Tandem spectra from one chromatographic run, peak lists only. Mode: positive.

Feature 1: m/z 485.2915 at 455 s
133.068   1000; 147.022   89; 169.057   136; 187.064   49; 333.178   114
335.159   63; 351.146   234; 379.180   51

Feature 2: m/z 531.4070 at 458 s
104.107   51; 184.074   1000; 185.078   410; 186.078   287

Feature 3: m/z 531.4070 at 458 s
183.999   856; 184.977   385; 185.987   261; 512.466   101; 513.376   1000

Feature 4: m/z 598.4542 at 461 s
580.388   101; 581.445   1000; 582.058   466

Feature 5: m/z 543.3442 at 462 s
149.992   56; 184.132   77; 193.187   63; 215.152   493; 255.257   56
274.180   59; 283.260   719; 284.241   218; 293.341   55; 327.794   137
333.108   68; 337.261   66; 349.781   87; 407.142   135; 436.894   241
471.240   55; 485.488   353; 486.364   131; 507.377   80; 515.238   100
525.457   633; 535.041   1000

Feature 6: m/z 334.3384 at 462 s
91.100   145; 92.085   64; 241.283   1000

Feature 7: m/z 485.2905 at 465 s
132.994   1000; 147.016   91; 169.072   142; 187.004   74; 243.205   49
279.235   46; 315.205   59; 333.197   87; 335.296   43; 351.124   231
379.127   361; 411.145   64; 421.270   213; 453.274   111; 467.372   117
468.441   44; 476.133   40

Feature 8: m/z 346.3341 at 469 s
81.116   95; 85.025   57; 86.096   44; 96.123   46; 97.098   99
107.110   71; 111.148   72; 112.130   50; 114.144   46; 115.123   42
121.035   185; 135.133   328; 136.102   73; 139.120   56; 149.092   199
153.103   53; 177.216   42; 179.976   106; 253.292   85; 254.245   585
272.288   1000; 328.264   80

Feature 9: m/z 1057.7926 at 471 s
104.107   549; 184.074   832; 511.391   145; 529.401   1000; 530.405   114

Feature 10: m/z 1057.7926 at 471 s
511.458   130; 528.626   59; 529.709   1000; 543.447   52; 632.522   164

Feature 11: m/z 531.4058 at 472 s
104.107   442; 105.111   144; 184.074   1000; 185.078   363; 186.079   258
513.398   85; 531.408   245

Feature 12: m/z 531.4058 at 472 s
184.024   297; 185.015   131; 186.013   69; 511.501   42; 512.403   372
513.403   1000

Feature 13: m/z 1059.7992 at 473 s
104.107   737; 105.111   121; 184.074   1000; 185.078   168; 186.078   56
511.390   88; 512.395   99; 513.394   59; 529.401   505; 530.404   736
531.407   492

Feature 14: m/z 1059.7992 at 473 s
511.328   147; 512.363   143; 529.385   938; 530.366   1000; 531.347   298
543.378   59; 544.371   82; 632.481   204; 633.476   299; 634.445   87

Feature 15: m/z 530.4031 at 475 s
104.107   468; 105.110   98; 184.074   1000; 185.077   225; 512.393   94
530.404   306

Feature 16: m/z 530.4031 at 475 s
184.070   303; 185.017   71; 511.480   186; 512.419   1000

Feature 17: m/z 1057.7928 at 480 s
104.107   760; 105.111   90; 184.074   1000; 185.078   105; 511.391   119
512.396   113; 529.402   745; 530.405   747

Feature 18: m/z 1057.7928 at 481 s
511.344   155; 512.334   134; 529.331   1000; 530.371   785; 543.397   68
544.505   43; 632.455   240; 633.475   241

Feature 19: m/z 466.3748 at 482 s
255.201   119; 449.251   1000; 449.861   909

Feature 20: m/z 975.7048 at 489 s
346.323   168; 347.285   140; 348.360   78; 469.291   122; 470.266   178
471.306   167; 487.299   779; 488.311   1000; 489.275   730; 958.775   47

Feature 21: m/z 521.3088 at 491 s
187.160   46; 211.196   52; 238.195   56; 255.255   63; 280.303   48
283.220   438; 284.285   82; 339.272   90; 354.383   86; 357.205   77
387.273   40; 422.262   60; 434.420   96; 459.660   93; 460.810   141
463.309   122; 502.462   823; 503.394   1000; 504.379   450; 512.448   406

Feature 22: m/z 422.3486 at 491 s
125.000   44; 161.997   41; 184.074   136; 222.984   42; 255.233   1000
262.183   42

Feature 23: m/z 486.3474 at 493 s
314.333   55; 345.328   1000

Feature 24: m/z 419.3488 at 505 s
127.032   358; 177.229   125; 180.124   123; 209.203   115; 211.203   107
269.294   102; 293.102   106; 297.284   123; 303.277   129; 314.299   142
317.385   165; 324.938   209; 355.396   394; 357.246   220; 359.238   244
363.293   319; 381.307   157; 383.431   235; 389.438   148; 400.395   265
401.310   1000; 402.210   426

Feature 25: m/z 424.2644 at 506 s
301.272   1000; 301.950   350; 329.238   187

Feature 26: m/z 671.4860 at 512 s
171.130   42; 199.226   52; 227.203   125; 255.310   78; 271.185   57
293.002   83; 341.101   54; 399.224   1000; 459.173   52; 488.189   49
504.190   245; 551.486   79; 566.158   258; 566.849   40; 613.286   111
633.943   49; 635.444   77; 653.477   138; 654.427   197

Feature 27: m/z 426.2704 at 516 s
105.070   1000; 106.074   838; 107.077   119; 126.022   40; 208.086   42
233.742   45; 252.148   60; 331.197   82; 424.265   71; 426.271   46

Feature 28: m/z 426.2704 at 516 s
105.050   127; 106.124   96; 225.182   168; 226.113   296; 227.173   227
301.167   126; 302.184   795; 303.160   1000; 330.175   49; 331.187   103

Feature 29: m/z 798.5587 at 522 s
283.206   418; 780.581   104; 781.547   1000

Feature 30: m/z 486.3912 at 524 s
152.852   62; 176.993   150; 190.177   95; 227.203   65; 246.171   127
329.275   71; 333.823   62; 345.327   78; 443.255   1000

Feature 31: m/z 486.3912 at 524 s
301.237   49; 345.296   76; 425.357   67; 427.509   64; 428.344   1000
443.213   694; 468.258   300; 469.274   220

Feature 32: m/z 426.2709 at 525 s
105.070   1000; 106.073   731; 107.077   107; 226.133   50; 303.167   83
330.193   49; 331.198   117

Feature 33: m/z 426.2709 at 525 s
106.054   61; 225.112   168; 226.121   354; 227.115   193; 301.155   200
302.166   888; 303.146   1000; 303.780   44; 330.231   47; 331.218   104

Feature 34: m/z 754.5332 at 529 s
283.198   485; 736.829   187; 737.491   1000

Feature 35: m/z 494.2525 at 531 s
105.070   1000; 182.064   134; 286.127   218; 390.190   150; 494.258   46

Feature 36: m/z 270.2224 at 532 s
123.019   61; 133.168   47; 153.004   56; 157.066   64; 185.235   61
198.211   59; 200.176   45; 211.087   226; 212.063   86; 224.271   75
225.192   56; 226.068   213; 228.246   320; 229.269   115; 234.276   80
240.092   142; 252.235   844; 253.183   1000

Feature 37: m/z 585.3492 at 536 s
137.985   167; 227.284   41; 263.223   74; 295.221   113; 313.164   306
329.167   380; 372.277   64; 386.329   238; 416.997   42; 418.212   1000
434.452   42; 525.254   43; 527.299   88; 567.375   160; 568.530   256

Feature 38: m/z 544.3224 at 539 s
187.173   86; 283.162   345; 327.146   58; 329.109   55; 391.130   1000
459.262   83; 483.268   99; 485.287   55; 486.166   72; 498.372   72
509.222   63; 526.301   534; 527.290   190

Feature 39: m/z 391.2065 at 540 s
105.116   73; 235.124   97; 258.226   35; 285.123   37; 313.124   731
314.130   376; 358.392   31; 374.174   35; 391.207   1000

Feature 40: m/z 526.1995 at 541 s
105.070   1000; 133.086   121; 137.975   43; 147.894   40; 166.008   41
184.074   526; 185.077   173; 186.078   42; 199.855   41; 246.169   89
287.145   165; 305.676   41; 317.225   75; 342.406   41; 391.207   924
414.218   46; 436.039   44; 443.968   45; 489.005   42

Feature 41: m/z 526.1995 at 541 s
184.019   210; 185.026   59; 287.118   450; 325.303   46; 327.219   181
391.242   1000; 403.218   604; 405.327   96; 468.180   168; 507.403   206
508.404   220; 509.371   370

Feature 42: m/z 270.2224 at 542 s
153.125   118; 158.153   269; 174.015   122; 176.125   80; 179.165   42
185.087   99; 199.207   137; 200.160   61; 207.032   68; 212.174   196
223.179   44; 224.134   59; 225.970   292; 227.175   50; 228.159   92
229.024   57; 232.078   42; 238.205   56; 242.175   155; 251.197   69
252.138   1000; 253.249   923

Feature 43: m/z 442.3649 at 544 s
98.985   41; 382.221   145; 384.275   46; 401.164   142; 423.480   54
425.145   1000

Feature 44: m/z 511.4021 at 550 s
185.102   137; 341.219   67; 344.303   70; 364.254   297; 365.365   1000
367.313   129; 397.244   53; 406.360   44; 413.240   51; 436.478   114
450.302   57; 451.262   59; 452.550   73; 453.371   264; 483.386   101
486.733   46; 493.181   202; 494.404   159

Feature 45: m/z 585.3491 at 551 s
243.208   94; 255.105   86; 303.170   174; 311.318   310; 313.282   113
372.279   345; 386.268   97; 415.294   86; 418.182   161; 481.233   126
498.280   115; 500.182   136; 523.478   111; 524.490   98; 525.504   89
527.315   316; 544.097   78; 549.503   122; 550.346   85; 567.578   801
568.391   1000; 576.762   275

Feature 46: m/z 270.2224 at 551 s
269.119   6; 269.211   42; 269.249   293; 269.269   6; 270.047   16
270.130   31; 270.223   1000; 270.251   113; 270.279   45; 270.312   7

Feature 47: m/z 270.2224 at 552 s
81.084   70; 121.101   45; 163.170   63; 167.186   70; 175.970   49
177.203   157; 196.113   42; 208.215   48; 212.037   141; 214.071   97
223.145   91; 224.061   66; 226.020   106; 228.211   125; 229.111   40
235.138   99; 239.065   54; 252.185   685; 253.241   1000; 265.106   107

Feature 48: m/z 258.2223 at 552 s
257.211   22; 257.268   51; 258.049   14; 258.098   201; 258.129   82
258.172   16; 258.183   12; 258.200   21; 258.223   1000; 258.277   51

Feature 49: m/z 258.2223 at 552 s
96.042   90; 128.156   100; 131.175   63; 169.104   77; 177.186   181
181.957   151; 186.061   119; 197.953   490; 200.023   506; 201.137   223
212.096   308; 213.170   66; 216.005   85; 217.033   126; 227.004   89
230.155   267; 232.096   113; 240.106   1000; 241.141   657; 243.077   92
249.122   124; 252.312   389

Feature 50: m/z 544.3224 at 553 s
198.167   450; 199.105   63; 239.119   76; 290.218   66; 311.369   130
328.244   67; 374.283   60; 379.215   70; 391.269   1000; 392.340   91
397.921   85; 436.358   122; 463.175   123; 470.537   72; 471.419   108
484.413   60; 486.306   318; 499.471   64; 525.516   227; 526.364   405
527.419   480; 535.653   218

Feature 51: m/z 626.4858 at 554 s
283.263   476; 609.408   1000; 610.019   860

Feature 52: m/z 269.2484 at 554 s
268.112   11; 268.207   210; 268.261   12; 268.300   15; 269.120   15
269.192   7; 269.212   52; 269.248   1000; 269.269   20; 269.293   6
269.300   12

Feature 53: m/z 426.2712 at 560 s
105.010   384; 106.034   242; 107.126   51; 121.056   51; 122.089   43
131.014   1000; 132.020   820; 133.020   190; 198.062   62; 199.065   142
200.065   155; 201.078   95; 208.086   83; 209.097   153; 210.112   243
211.142   96; 225.145   50; 226.117   80; 302.130   125; 303.135   131
309.224   41; 409.240   71

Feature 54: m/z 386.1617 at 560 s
259.971   123; 263.206   106; 269.071   67; 307.269   101; 351.324   66
367.288   179; 368.266   106; 369.240   1000

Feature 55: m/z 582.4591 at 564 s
283.219   438; 565.336   1000; 565.955   952

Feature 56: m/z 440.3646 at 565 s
273.258   105; 291.287   79; 309.328   75; 319.145   122; 320.252   223
328.303   82; 334.333   352; 337.284   80; 340.203   383; 368.361   133
379.318   83; 380.188   189; 381.173   178; 382.331   385; 383.325   328
394.475   256; 397.139   100; 399.068   172; 404.359   85; 405.282   143
422.283   791; 423.308   1000

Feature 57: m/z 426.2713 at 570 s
105.026   418; 106.015   289; 121.040   109; 122.017   56; 131.017   989
132.029   1000; 133.005   229; 198.102   61; 199.065   101; 200.113   122
201.116   71; 209.075   167; 210.087   285; 211.084   119; 226.102   111
227.112   89; 252.193   112; 253.168   77; 302.179   196; 303.166   234
408.320   78; 409.238   123

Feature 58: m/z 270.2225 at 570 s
269.119   9; 269.210   41; 269.249   113; 269.304   77; 270.047   15
270.095   5; 270.129   39; 270.192   7; 270.223   1000; 270.250   56
270.278   41; 270.309   16

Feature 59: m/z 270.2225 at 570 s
95.108   56; 97.119   70; 123.073   63; 125.970   86; 133.996   87
158.132   108; 167.993   105; 185.209   101; 186.135   157; 200.184   139
212.007   353; 213.212   77; 214.241   138; 216.130   53; 224.062   65
225.228   108; 226.043   70; 228.075   58; 228.911   76; 235.295   76
252.213   808; 253.210   1000

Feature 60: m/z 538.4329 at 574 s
283.254   310; 521.395   1000; 522.054   444

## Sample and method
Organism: Homo sapiens
Acquired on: LTQ Orbitrap Velos
Treatment: mock infection
Material: cells
Strain: HEK293T-ACE2
Data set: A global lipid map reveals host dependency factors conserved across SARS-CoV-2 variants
